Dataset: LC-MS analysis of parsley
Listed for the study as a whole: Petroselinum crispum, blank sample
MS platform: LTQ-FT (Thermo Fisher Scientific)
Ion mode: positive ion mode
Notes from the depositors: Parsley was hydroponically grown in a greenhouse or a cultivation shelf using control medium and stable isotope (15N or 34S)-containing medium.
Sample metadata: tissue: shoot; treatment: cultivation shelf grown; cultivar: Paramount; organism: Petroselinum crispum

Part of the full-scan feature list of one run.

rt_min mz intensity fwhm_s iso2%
100.31 552.868 7.5e4 24 -
100.31 691.080 6.7e4 11 -
100.31 720.506 6.4e4 15 -
100.31 502.606 5.3e4 20 -
100.33 339.159 4.9e4 9 -
100.33 728.485 3.7e4 20 -
100.36 662.440 1.1e5 37 -
100.36 855.546 3.7e4 34 -
100.40 601.426 8.7e4 15 -
100.40 691.442 4.1e4 20 -
100.43 731.435 5.9e4 20 -
100.43 888.549 5.8e4 11 -
100.46 799.462 8.3e4 11 -
100.46 367.263 5.4e4 8 -
100.46 777.480 3.8e4 9 -
100.49 818.542 1.3e5 17 15
100.49 839.472 8.0e4 15 -
100.55 614.306 8.3e4 34 -
100.55 552.876 7.4e4 30 -
100.55 691.092 6.4e4 30 -
100.55 502.617 5.2e4 17 -
100.55 789.816 3.8e4 23 -
100.59 651.156 1.1e5 129 -
100.59 614.321 5.2e4 13 -
100.59 552.889 4.7e4 23 -
100.59 691.105 4.7e4 24 -
100.65 614.315 5.5e4 26 -
100.65 421.201 5.2e4 17 -
100.65 552.882 5.1e4 8 -
100.65 581.421 5.1e4 21 -
100.65 502.624 3.8e4 15 -
100.65 735.536 3.8e4 140 -
100.68 738.480 8.8e4 17 -
100.68 759.409 6.5e4 15 -
100.68 635.414 4.2e4 20 -
100.68 639.246 3.7e4 11 -
100.77 614.287 8.1e4 22 -
100.77 424.306 4.9e4 13 -
100.77 552.851 4.3e4 26 -
100.77 614.276 4.1e4 11 -
